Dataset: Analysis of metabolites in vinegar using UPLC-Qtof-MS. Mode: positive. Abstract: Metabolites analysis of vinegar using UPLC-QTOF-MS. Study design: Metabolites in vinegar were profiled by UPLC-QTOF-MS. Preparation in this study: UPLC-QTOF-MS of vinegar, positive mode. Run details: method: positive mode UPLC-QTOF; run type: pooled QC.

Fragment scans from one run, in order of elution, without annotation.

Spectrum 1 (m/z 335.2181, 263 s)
[218.1393, 1000] | [85.0279, 375] | [159.0646, 190] |
[144.1001, 61] | [60.0800, 31]

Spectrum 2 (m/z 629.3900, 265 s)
[399.3240, 1000] | [381.3149, 628] | [363.3119, 307] |
[593.3650, 261] | [575.3522, 257] | [557.3566, 253] |
[575.3875, 214] | [355.2829, 168] | [325.2535, 161] |
[417.3295, 146] | [557.3251, 127] | [343.2592, 99] |
[343.2762, 66] | [593.3958, 44] | [355.3028, 34] |
[307.2434, 31]

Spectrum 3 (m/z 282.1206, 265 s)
[150.0760, 1000] | [149.0198, 595] | [266.0204, 445] |
[201.0483, 214] | [279.0933, 132] | [144.1008, 121] |
[118.0866, 94] | [153.0756, 89] | [121.0242, 79] |
[279.0784, 72] | [279.1035, 48]

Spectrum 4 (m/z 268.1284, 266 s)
[109.0735, 1000] | [118.0878, 702] | [70.0640, 421] |
[142.0861, 57] | [59.0451, 37]

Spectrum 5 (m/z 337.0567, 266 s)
[188.0064, 1000] | [144.1021, 557] | [182.0782, 470] |
[118.0847, 342] | [56.9630, 225] | [102.9543, 135] |
[141.9990, 119] | [86.9549, 93] | [194.0206, 92] |
[118.9459, 72] | [154.0892, 62] | [277.0729, 55] |
[206.0175, 48] | [81.9982, 30]

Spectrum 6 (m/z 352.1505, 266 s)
[161.0688, 1000] | [173.0736, 797] | [194.0220, 731] |
[232.0454, 462] | [232.0597, 277] | [268.0966, 198] |
[174.0748, 160] | [172.0612, 159] | [187.0848, 138] |
[292.0894, 138] | [187.0954, 111] | [175.0786, 107] |
[352.1505, 76] | [188.0103, 55] | [118.0856, 44] |
[102.0366, 41]

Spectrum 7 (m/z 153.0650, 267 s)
[107.0581, 1000] | [153.0629, 772] | [125.0685, 472] |
[81.0432, 463] | [136.0574, 343] | [108.0688, 305] |
[113.0669, 195] | [79.0520, 163] | [109.0510, 153] |
[67.0281, 135] | [82.0510, 133] | [63.0069, 117] |
[43.0289, 96] | [64.0086, 88] | [136.0336, 86] |
[57.0532, 83] | [109.0760, 77] | [106.0526, 76]

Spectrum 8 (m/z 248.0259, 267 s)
[118.0847, 1000] | [119.0871, 705] | [131.1000, 169] |
[70.0625, 158] | [71.0680, 134] | [130.0972, 105] |
[113.0885, 105] | [112.0861, 83] | [81.9946, 83] |
[141.9990, 74] | [245.0726, 51] | [104.1078, 47] |
[86.0585, 33] | [58.0644, 32] | [105.1087, 30] |
[120.0886, 29] | [59.0698, 23] | [109.9883, 21]

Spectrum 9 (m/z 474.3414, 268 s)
[474.3468, 1000] | [379.2647, 105] | [277.2009, 45] |
[85.0231, 37]

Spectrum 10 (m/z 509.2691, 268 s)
[509.2729, 1000] | [474.3563, 276] | [474.3367, 193] |
[130.0970, 144] | [279.2127, 42]

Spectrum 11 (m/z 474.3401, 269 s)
[474.3450, 1000] | [379.2661, 278] | [430.1619, 148] |
[277.2091, 30]

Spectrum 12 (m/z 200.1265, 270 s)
[98.9739, 1000] | [154.0422, 522] | [119.0703, 271] |
[118.0630, 196] | [91.0540, 53] | [113.0598, 45] |
[140.1027, 43] | [71.9500, 42] | [54.9862, 36] |
[137.0155, 30] | [84.0787, 29] | [136.1101, 25] |
[95.0491, 23] | [182.1173, 20]

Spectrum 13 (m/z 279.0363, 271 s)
[149.0225, 1000] | [201.0466, 165] | [98.9738, 94] |
[57.0690, 54] | [158.9953, 26] | [121.0269, 26]

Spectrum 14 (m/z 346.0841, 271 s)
[98.9823, 1000] | [149.0224, 968] | [279.0930, 431] |
[279.1083, 235] | [201.0412, 233] | [300.0812, 203] |
[143.1108, 112] | [121.0269, 52] | [46.0650, 48] |
[85.0309, 22]

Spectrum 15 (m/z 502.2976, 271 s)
[273.2202, 1000] | [255.2101, 621] | [264.0486, 562] |
[431.2297, 299] | [484.1985, 127] | [141.0202, 103] |
[291.2326, 49]

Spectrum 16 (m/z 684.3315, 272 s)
[429.0889, 1000] | [355.0662, 559] | [341.0193, 408] |
[489.0581, 180] | [295.1043, 150] | [504.0504, 131] |
[214.0698, 128] | [221.0740, 69] | [337.2625, 43] |
[281.0437, 39] | [281.0626, 39] | [473.3401, 38]

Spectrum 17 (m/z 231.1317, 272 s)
[84.0792, 1000] | [118.0885, 420] | [126.0904, 264] |
[128.0686, 114] | [59.0712, 26] | [58.0649, 26]

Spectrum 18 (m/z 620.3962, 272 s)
[444.3693, 1000] | [286.0280, 544] | [603.4041, 166]

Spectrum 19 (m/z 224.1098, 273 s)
[147.0649, 1000] | [149.0469, 863] | [167.9899, 509] |
[192.0032, 435] | [123.0552, 392] | [133.0147, 362] |
[110.0598, 330] | [111.0433, 248] | [96.0699, 231] |
[208.0306, 227] | [73.0452, 201] | [83.0471, 179] |
[85.0303, 145] | [68.0463, 65] | [43.0154, 52]

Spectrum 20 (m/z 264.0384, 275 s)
[138.0541, 1000] | [144.0202, 298] | [200.1254, 281] |
[102.0108, 167] | [147.0630, 121] | [131.0545, 114] |
[102.9630, 101] | [87.0305, 62] | [83.9971, 61] |
[102.9690, 34]

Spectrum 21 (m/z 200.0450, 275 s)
[98.9734, 1000] | [154.0405, 357] | [118.0627, 206] |
[119.0716, 205] | [91.0527, 40] | [114.0639, 33] |
[54.9842, 23] | [71.9507, 22] | [117.0517, 21] |
[168.0564, 21]

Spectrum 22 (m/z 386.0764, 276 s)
[266.0358, 1000] | [264.0353, 320] | [143.0317, 309] |
[368.1080, 260] | [224.0260, 129] | [327.0897, 111] |
[366.0778, 94] | [342.1137, 68] | [201.0636, 52] |
[202.0359, 35] | [87.9768, 23]

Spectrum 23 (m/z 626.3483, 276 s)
[620.4026, 1000] | [626.3561, 675] | [450.3223, 315] |
[444.3681, 231] | [391.2488, 124] | [620.4432, 68] |
[450.3027, 66] | [620.3645, 58]

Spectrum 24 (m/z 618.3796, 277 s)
[618.3825, 1000] | [442.3508, 158] | [281.0508, 150] |
[442.3703, 66] | [265.0207, 31] | [248.9918, 30] |
[365.2586, 18] | [299.0600, 16] | [424.3401, 13] |
[365.2699, 6]

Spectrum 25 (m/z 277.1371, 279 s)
[157.0957, 1000] | [70.0637, 726] | [148.1040, 297] |
[112.0748, 276] | [115.0916, 210] | [186.1153, 178] |
[85.0303, 150] | [160.9018, 124] | [149.0219, 119] |
[97.0694, 96] | [96.0492, 96] | [130.0924, 37] |
[84.0827, 30]

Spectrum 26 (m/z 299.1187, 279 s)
[179.0781, 1000] | [283.0497, 869] | [267.0159, 533] |
[100.0373, 177] | [283.0693, 137] | [250.9886, 129] |
[182.0675, 110] | [72.0436, 69] | [137.0642, 32]

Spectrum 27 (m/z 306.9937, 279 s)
[84.9103, 1000] | [144.9244, 252] | [267.0193, 237] |
[162.0739, 164] | [160.8934, 143] | [283.0539, 108] |
[179.0715, 43]

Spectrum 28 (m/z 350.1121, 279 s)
[128.0983, 1000] | [127.0965, 450] | [230.0803, 433] |
[153.0005, 282]

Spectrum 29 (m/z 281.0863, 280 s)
[265.0202, 1000] | [248.9865, 353] | [73.0446, 344] |
[130.0936, 255] | [98.9754, 178] | [127.0909, 126] |
[108.0589, 93] | [112.0845, 71] | [96.0671, 66] |
[151.0344, 55] | [151.0258, 27] | [150.0235, 27]

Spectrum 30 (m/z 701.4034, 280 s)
[533.7244, 1000] | [701.4055, 364] | [477.7664, 187] |
[176.8729, 145] | [370.7602, 120] | [370.7391, 90] |
[364.9011, 79] | [479.7835, 74] | [201.9287, 66] |
[479.7634, 51] | [577.7422, 37] | [395.8326, 31] |
[138.9150, 24] | [538.8704, 24] | [479.7414, 23]

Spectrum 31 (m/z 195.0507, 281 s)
[70.0639, 1000] | [111.0910, 367] | [122.0731, 330] |
[95.0597, 243] | [115.0817, 214] | [75.0325, 129] |
[75.0234, 86]

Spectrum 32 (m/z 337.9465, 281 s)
[176.8759, 1000] | [94.9248, 209] | [94.9337, 140] |
[60.0546, 55]

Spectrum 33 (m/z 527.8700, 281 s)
[201.9345, 1000] | [364.9083, 299] | [446.1331, 102] |
[446.1536, 51]

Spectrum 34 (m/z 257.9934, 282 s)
[94.9301, 1000] | [196.8435, 160] | [118.0878, 73] |
[98.9741, 27]

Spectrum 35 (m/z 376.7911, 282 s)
[176.8741, 1000] | [178.8776, 469] | [136.9370, 205] |
[295.9514, 86] | [40.9597, 24]

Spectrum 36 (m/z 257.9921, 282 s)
[94.9283, 1000] | [174.1098, 171] | [196.8463, 145] |
[118.0804, 94] | [81.0438, 62] | [144.1072, 41] |
[99.0892, 26]

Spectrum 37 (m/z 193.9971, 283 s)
[91.0535, 1000] | [119.0475, 545] | [136.0760, 445] |
[95.0481, 403] | [123.0429, 395] | [77.0384, 81] |
[148.0366, 79] | [182.0539, 73] | [65.0374, 61] |
[105.0427, 56] | [148.0517, 53] | [107.0466, 51] |
[147.0388, 40] | [75.0233, 38] | [53.0377, 24] |
[94.0623, 21]

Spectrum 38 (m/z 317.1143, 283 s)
[284.0480, 1000] | [148.9395, 297] | [118.0877, 281] |
[136.9365, 249] | [85.0284, 224] | [136.9443, 71] |
[40.9598, 58] | [176.8764, 40]

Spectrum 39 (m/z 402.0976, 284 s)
[402.1029, 1000] | [176.8754, 761] | [257.9017, 47]

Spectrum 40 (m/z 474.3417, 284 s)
[474.3424, 1000] | [277.2135, 167] | [176.8768, 119] |
[259.2040, 36] | [180.1039, 30] | [379.2359, 22] |
[135.1202, 13]

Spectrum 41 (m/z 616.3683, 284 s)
[616.3694, 1000] | [440.3421, 559] | [396.7913, 66] |
[359.0591, 25]

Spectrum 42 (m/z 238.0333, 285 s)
[229.1527, 1000] | [142.0835, 682] | [70.0637, 191] |
[124.0747, 74] | [114.0917, 71] | [60.0793, 43] |
[58.0632, 34] | [126.0200, 25] | [126.0531, 25] |
[40.9608, 21]

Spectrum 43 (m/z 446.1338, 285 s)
[446.1392, 1000] | [325.9891, 205] | [265.9712, 149] |
[174.9897, 113] | [356.0003, 64] | [40.9590, 22]

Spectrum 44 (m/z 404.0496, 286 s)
[284.0108, 1000] | [120.0809, 394] | [162.0916, 268] |
[264.1266, 207] | [166.0851, 130] | [292.1165, 127] |
[241.9963, 95] | [144.0794, 85] | [208.0957, 80] |
[246.1139, 75] | [134.0964, 57] | [244.0974, 54] |
[132.0819, 50] | [232.1007, 46] | [228.1061, 46] |
[91.0519, 42] | [131.0490, 37] | [143.0576, 36]

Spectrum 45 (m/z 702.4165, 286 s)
[702.4197, 1000] | [445.0282, 338] | [526.3939, 207] |
[385.0024, 129] | [445.0500, 121] | [324.9914, 74] |
[684.4377, 65] | [526.3658, 57] | [104.1071, 42]

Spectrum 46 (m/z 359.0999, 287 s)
[359.1052, 1000] | [156.0416, 147]

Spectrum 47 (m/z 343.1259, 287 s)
[132.0419, 1000] | [343.1296, 545] | [281.0542, 469] |
[194.0915, 229] | [314.1416, 171] | [299.0599, 150] |
[265.0163, 141] | [265.0252, 79] | [143.0289, 69] |
[230.9916, 66] | [230.9998, 44] | [203.0020, 41] |
[162.9861, 37] | [150.0567, 24]

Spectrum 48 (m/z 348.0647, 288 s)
[267.0996, 1000] | [295.0937, 962] | [228.0153, 379] |
[167.9959, 200] | [98.9843, 144] | [172.0383, 139] |
[304.2014, 135] | [249.0848, 122] | [249.0965, 122] |
[233.0933, 118] | [225.0918, 116] | [132.0439, 89] |
[285.1253, 65] | [40.9603, 49] | [158.9923, 49] |
[168.0596, 25]

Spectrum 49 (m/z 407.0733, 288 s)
[204.1223, 1000] | [391.1046, 327] | [407.0698, 173] |
[145.0490, 124] | [373.0912, 110] | [391.1310, 90] |
[85.0268, 53] | [60.0827, 35]

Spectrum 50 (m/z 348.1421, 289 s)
[295.0996, 1000] | [267.1067, 668] | [167.9948, 387] |
[98.9834, 297] | [172.0351, 268] | [249.0815, 248] |
[204.1207, 247] | [85.0251, 145] | [145.0493, 38]

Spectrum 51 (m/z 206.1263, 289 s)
[85.0277, 1000] | [87.0321, 884] | [86.0307, 510] |
[60.0802, 112] | [146.1078, 31] | [61.0834, 25] |
[57.0323, 25] | [43.0172, 22]

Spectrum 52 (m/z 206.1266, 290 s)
[85.0272, 1000] | [87.0317, 932] | [86.0309, 494] |
[60.0796, 103] | [61.0833, 22] | [57.0314, 22] |
[146.1054, 21]

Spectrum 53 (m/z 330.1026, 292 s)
[95.0586, 1000] | [96.0670, 438] | [141.0634, 378] |
[210.0643, 245] | [330.1006, 206] | [149.0220, 137] |
[98.9817, 128] | [68.0461, 103] | [198.0830, 94] |
[120.0766, 80] | [97.0732, 68] | [123.0515, 64] |
[186.0845, 63] | [85.0267, 62] | [166.0416, 59] |
[105.0684, 59] | [164.0976, 59] | [162.0827, 59]

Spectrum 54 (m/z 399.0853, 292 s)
[399.0873, 1000] | [158.9954, 750] | [219.0135, 466] |
[219.0278, 275] | [176.8713, 200] | [249.0271, 91] |
[218.9374, 85] | [196.0701, 81] | [83.0827, 70] |
[242.0737, 60] | [101.0537, 56] | [340.9113, 36] |
[40.9592, 18]

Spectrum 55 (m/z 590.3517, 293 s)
[590.3525, 1000] | [414.3257, 228] | [531.1926, 80] |
[588.5436, 47] | [176.8809, 46] | [531.2214, 38] |
[502.1979, 25] | [443.1195, 17] | [337.2306, 15] |
[104.1039, 8] | [407.2261, 6]

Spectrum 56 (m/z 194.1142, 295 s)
[122.0948, 1000] | [194.1123, 788] | [75.0271, 327] |
[121.0965, 166] | [84.0421, 138] | [135.1058, 131] |
[121.0308, 124] | [73.0290, 64] | [112.0195, 40]

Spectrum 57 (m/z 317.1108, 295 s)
[136.9377, 1000] | [148.9393, 178] | [284.0490, 171] |
[178.8677, 76] | [284.0643, 59] | [94.9285, 56] |
[176.8699, 34] | [166.9471, 33]

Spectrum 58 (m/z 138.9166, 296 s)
[94.9288, 1000] | [40.9607, 838] | [70.0294, 187] |
[95.0620, 145]

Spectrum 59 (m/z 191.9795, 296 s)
[146.0682, 1000] | [174.0627, 728]

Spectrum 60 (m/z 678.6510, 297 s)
[510.6605, 1000] | [454.6888, 266] | [508.6791, 192] |
[508.6533, 128] | [554.6685, 107] | [452.6960, 72] |
[176.8789, 68] | [552.6602, 27] | [512.6615, 26]

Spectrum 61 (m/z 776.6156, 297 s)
[590.6130, 1000] | [608.6332, 267] | [592.6298, 189] |
[608.6515, 183] | [508.6644, 183] | [510.6608, 160] |
[554.6729, 103] | [606.6255, 67] | [592.7289, 66] |
[776.6054, 56] | [552.7032, 48] | [510.6871, 46] |
[138.9176, 40] | [552.6619, 32] | [178.8685, 27] |
[176.8712, 27]

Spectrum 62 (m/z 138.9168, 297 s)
[70.0644, 1000] | [94.9279, 101] | [40.9602, 88]

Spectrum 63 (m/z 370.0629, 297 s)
[250.0256, 1000] | [208.0102, 442] | [94.9278, 126] |
[176.8736, 109] | [280.0307, 23]

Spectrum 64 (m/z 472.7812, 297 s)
[176.8742, 1000]

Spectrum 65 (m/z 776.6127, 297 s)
[590.6069, 1000] | [608.6316, 205] | [510.6646, 144] |
[608.6548, 134] | [592.5893, 93] | [552.6586, 75] |
[592.6116, 70] | [610.6417, 63] | [554.6791, 45] |
[590.7741, 31] | [554.6420, 30] | [508.6723, 29] |
[452.6945, 27] | [176.8693, 25]

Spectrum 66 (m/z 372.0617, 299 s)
[252.0207, 1000] | [137.0768, 270] | [136.0751, 258] |
[193.0663, 256] | [210.0925, 200] | [192.0612, 153] |
[210.0062, 107] | [190.0479, 102] | [96.9311, 91] |
[146.0582, 89] | [40.9603, 82] | [94.9284, 72] |
[151.0596, 68] | [250.0405, 58] | [94.0619, 54] |
[120.0414, 40] | [94.0703, 36] | [147.0628, 33]

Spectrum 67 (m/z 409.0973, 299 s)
[289.0567, 1000] | [176.8741, 78]

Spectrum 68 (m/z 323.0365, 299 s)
[160.9000, 1000] | [176.8729, 579] | [279.0969, 132] |
[178.8676, 99] | [283.0551, 53] | [116.0669, 46] |
[94.9310, 21]

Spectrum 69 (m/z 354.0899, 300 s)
[234.0515, 1000] | [176.8711, 386] | [341.9095, 358] |
[94.9262, 47]

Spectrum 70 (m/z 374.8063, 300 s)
[176.8737, 1000] | [234.0493, 113] | [178.8723, 25]

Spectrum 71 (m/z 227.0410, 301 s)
[146.0704, 1000] | [182.0522, 797] | [136.0454, 551] |
[70.0620, 297] | [87.0612, 110]

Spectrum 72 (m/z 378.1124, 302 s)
[342.0900, 1000] | [162.0563, 612] | [154.0942, 559] |
[264.1195, 293] | [95.0583, 176] | [141.0225, 143] |
[231.0060, 137] | [83.0571, 109] | [312.0762, 106] |
[112.0878, 95] | [216.0584, 66] | [262.2475, 49]

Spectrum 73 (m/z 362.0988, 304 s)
[154.0407, 1000] | [298.0826, 714] | [326.0856, 538] |
[196.0511, 417] | [280.0719, 360] | [242.0473, 309] |
[326.0693, 299] | [166.0408, 277] | [116.0723, 178] |
[278.0582, 166] | [200.0425, 140] | [200.0563, 140] |
[127.0370, 112] | [250.0588, 52] | [214.1075, 48] |
[112.1071, 35] | [109.0226, 35] | [75.0409, 29]

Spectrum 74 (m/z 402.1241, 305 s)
[402.1256, 1000] | [315.0923, 683] | [122.0702, 551] |
[385.0913, 280] | [243.0972, 267] | [162.0870, 236] |
[139.0957, 235] | [167.0952, 221] | [81.0457, 154] |
[120.0780, 125] | [129.0575, 97] | [166.0866, 73] |
[100.0364, 57] | [110.0739, 30] | [105.0719, 29]
